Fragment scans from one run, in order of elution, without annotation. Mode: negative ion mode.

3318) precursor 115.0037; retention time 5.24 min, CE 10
(71.0141, 999)

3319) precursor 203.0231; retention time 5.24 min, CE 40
(55.9315, 52); (59.0140, 999); (149.0307, 48); (201.0714, 587); (203.0241, 147)

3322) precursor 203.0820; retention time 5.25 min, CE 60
(59.0139, 999); (70.9232, 52); (201.0713, 923)

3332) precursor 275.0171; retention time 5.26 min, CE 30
(96.9702, 97); (201.0720, 593); (202.0788, 921); (202.9799, 45); (203.0523, 47); (203.0876, 999)

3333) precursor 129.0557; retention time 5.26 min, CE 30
(57.0353, 944); (66.1652, 980); (71.6399, 795); (88.6364, 911); (108.7786, 778); (112.1351, 999)

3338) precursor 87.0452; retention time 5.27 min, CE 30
(51.3358, 579); (53.1911, 580); (55.1709, 709); (75.7849, 645); (87.0451, 999)

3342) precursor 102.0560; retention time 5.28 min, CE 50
(51.6089, 406); (61.9886, 999); (84.7787, 562); (88.8971, 487); (102.0565, 683)

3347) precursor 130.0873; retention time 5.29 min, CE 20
(61.9884, 120); (130.0875, 999)

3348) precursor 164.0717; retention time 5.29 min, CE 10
(50.7075, 542); (52.3208, 432); (70.6842, 464); (90.9463, 433); (95.3963, 496); (164.0720, 999)

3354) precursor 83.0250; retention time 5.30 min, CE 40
(64.0416, 9); (68.0017, 55); (83.0252, 999)

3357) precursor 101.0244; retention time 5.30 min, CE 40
(51.1048, 999)

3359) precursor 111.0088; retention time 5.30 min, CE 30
(54.0799, 390); (78.9592, 999); (111.0102, 689)

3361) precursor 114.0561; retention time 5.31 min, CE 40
(70.2739, 114); (76.5767, 122); (76.8498, 105); (114.0561, 999)

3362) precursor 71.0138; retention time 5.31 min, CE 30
(51.6574, 238); (71.0140, 999)

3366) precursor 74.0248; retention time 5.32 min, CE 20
(50.6278, 33); (74.0248, 999)

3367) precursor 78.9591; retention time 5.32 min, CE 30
(78.9191, 398); (78.9591, 999); (79.0177, 813)

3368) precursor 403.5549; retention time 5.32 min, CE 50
(78.9590, 177); (189.8989, 43); (201.0711, 457); (202.0788, 979); (203.0871, 999)

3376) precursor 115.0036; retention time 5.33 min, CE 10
(71.0141, 999); (115.0040, 831)

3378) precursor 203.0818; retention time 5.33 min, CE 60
(59.0139, 999); (81.9462, 52); (134.9493, 51); (201.0713, 865)

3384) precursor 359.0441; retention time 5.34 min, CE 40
(100.0406, 162); (168.0280, 452); (201.0715, 469); (202.0788, 999); (202.9770, 46); (203.0871, 949); (359.0444, 303)

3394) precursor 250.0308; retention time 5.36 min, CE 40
(100.0408, 105); (140.0340, 42); (168.0280, 623); (201.0714, 538); (202.0788, 937); (203.0870, 999)

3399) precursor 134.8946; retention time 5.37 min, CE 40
(66.0098, 215); (92.0252, 64); (93.0206, 102); (99.9259, 52); (108.0317, 112); (115.8585, 14); (134.8947, 999)

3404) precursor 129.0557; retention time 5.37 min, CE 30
(59.2014, 944); (63.1707, 944); (82.8405, 924); (129.0570, 999)

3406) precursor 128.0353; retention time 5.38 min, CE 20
(100.2665, 17); (128.0355, 999)

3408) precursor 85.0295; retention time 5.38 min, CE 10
(57.9933, 344); (85.0296, 999)

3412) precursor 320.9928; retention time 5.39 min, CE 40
(78.9591, 427); (96.9698, 296); (111.0202, 48); (201.0713, 473); (202.0788, 999); (202.1029, 52); (203.0872, 991); (280.0232, 42)

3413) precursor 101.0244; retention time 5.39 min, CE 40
(50.8919, 999); (80.7765, 906)

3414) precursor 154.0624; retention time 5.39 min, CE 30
(71.0139, 999); (112.0512, 197); (154.0623, 213)

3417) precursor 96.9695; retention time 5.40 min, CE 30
(72.0601, 245); (78.9590, 999); (96.9695, 763)

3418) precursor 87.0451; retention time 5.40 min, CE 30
(66.8108, 624); (87.0449, 999)

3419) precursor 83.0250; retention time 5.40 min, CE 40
(51.2913, 10); (68.0018, 61); (83.0251, 999)

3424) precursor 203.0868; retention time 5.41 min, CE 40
(59.0139, 643); (114.9753, 31); (125.8486, 30); (142.0043, 29); (201.0715, 455); (203.0872, 999)

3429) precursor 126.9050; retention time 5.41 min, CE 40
(54.4684, 20); (66.3108, 18); (99.4315, 17); (106.1302, 17); (119.6373, 18); (124.4271, 21); (126.9052, 999)

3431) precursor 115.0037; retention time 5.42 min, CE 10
(71.0138, 999); (115.0038, 610)

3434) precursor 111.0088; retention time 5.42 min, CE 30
(68.0254, 903); (111.0090, 999)

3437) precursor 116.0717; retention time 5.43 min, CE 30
(99.9261, 364); (116.0720, 999)

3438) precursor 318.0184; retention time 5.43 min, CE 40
(71.0141, 90); (154.0122, 491); (201.0715, 475); (202.0788, 999); (203.0874, 821); (236.0152, 238); (245.9916, 45)

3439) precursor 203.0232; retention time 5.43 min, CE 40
(59.0138, 999); (196.7882, 46); (201.0712, 443); (203.0240, 115)

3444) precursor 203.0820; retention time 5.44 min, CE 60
(59.0139, 999); (201.0714, 530)

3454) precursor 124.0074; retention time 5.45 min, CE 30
(59.0139, 415); (124.0074, 999)

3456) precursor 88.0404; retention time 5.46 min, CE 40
(66.6044, 29); (88.0405, 999)

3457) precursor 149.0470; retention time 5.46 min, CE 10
(61.9884, 731); (63.9927, 699); (149.0472, 999)

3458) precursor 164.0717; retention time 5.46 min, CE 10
(50.7175, 610); (164.0721, 999)

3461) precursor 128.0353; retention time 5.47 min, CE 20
(51.0184, 19); (128.0354, 999)

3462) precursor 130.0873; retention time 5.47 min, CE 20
(61.9884, 124); (88.0402, 73); (130.0874, 999)

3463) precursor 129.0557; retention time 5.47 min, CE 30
(51.9443, 948); (53.3846, 901); (62.5332, 882); (67.4373, 999); (99.9012, 883)

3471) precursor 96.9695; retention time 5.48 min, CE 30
(78.9594, 999); (78.9645, 176); (96.9697, 636)

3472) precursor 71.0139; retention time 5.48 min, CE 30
(71.0138, 999)

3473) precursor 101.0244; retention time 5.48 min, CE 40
(55.9285, 999)

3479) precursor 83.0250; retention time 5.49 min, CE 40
(68.0017, 59); (83.0251, 999)

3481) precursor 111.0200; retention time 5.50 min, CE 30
(52.4277, 94); (62.3719, 85); (72.9993, 99); (80.3253, 93); (95.3863, 93); (98.5728, 100); (111.0201, 999)

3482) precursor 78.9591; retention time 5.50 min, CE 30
(67.1338, 211); (78.9594, 999)

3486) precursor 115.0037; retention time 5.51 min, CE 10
(71.0141, 999); (115.0040, 500)

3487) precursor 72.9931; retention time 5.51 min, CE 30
(50.9349, 154); (72.9931, 999)

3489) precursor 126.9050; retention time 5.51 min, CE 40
(50.9680, 19); (59.0137, 31); (80.0130, 16); (126.9051, 999)

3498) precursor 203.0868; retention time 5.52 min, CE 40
(52.9888, 43); (59.0139, 884); (201.0720, 561); (203.0875, 999)

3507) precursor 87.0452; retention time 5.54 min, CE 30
(61.6525, 527); (72.7154, 593); (73.6899, 586); (87.0453, 999)

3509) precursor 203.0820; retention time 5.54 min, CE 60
(59.0139, 999); (104.9726, 55); (201.0717, 689)

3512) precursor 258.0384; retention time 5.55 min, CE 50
(75.9233, 51); (78.9592, 82); (171.0070, 56); (173.8003, 41); (201.0714, 431); (202.0788, 999); (203.0865, 896)

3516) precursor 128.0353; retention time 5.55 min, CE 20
(112.7366, 21); (128.0354, 999)

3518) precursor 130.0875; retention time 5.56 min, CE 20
(61.9887, 75); (130.0874, 999)

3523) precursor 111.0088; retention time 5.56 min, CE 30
(110.9998, 111); (111.0104, 157); (111.0202, 999); (111.0306, 144)

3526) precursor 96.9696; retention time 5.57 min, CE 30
(78.9591, 999); (96.9698, 654)

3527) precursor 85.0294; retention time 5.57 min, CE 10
(57.9936, 709); (85.0296, 999)

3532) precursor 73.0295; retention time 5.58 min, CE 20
(58.2771, 999)

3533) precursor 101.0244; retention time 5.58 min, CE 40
(54.3382, 879); (58.6106, 999); (59.8152, 883); (81.7568, 912)

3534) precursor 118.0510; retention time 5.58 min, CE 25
(74.0249, 726); (90.0101, 999)

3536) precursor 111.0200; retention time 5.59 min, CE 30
(52.4587, 82); (62.9752, 76); (65.1528, 75); (70.2808, 87); (78.2496, 71); (84.2107, 78); (105.5167, 80); (111.0200, 999)

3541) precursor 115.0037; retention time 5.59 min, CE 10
(71.0140, 999); (115.0040, 509)

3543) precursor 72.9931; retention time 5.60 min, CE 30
(53.8305, 152); (72.9932, 999)

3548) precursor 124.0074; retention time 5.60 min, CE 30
(79.9573, 271); (124.0072, 999)

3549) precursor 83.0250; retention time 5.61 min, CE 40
(68.0016, 63); (83.0251, 999)

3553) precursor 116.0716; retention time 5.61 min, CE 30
(99.9260, 466); (116.0718, 999)

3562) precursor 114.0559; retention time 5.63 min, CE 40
(114.0562, 999)

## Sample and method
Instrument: Thermo Orbitrap Exploris 120
Sample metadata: run type: pooled QC; method: QC scan range m/z 70-1050; material: Colon; chromatography: HILIC; Atlantis Premier BEH Z-HILIC Column (2.1 × 100 mm, 1.7 μm)
Dataset: Untargeted metabolomics of the colon tissues from TIGARf/f mice and TIGARf/fVil1-Cre mice
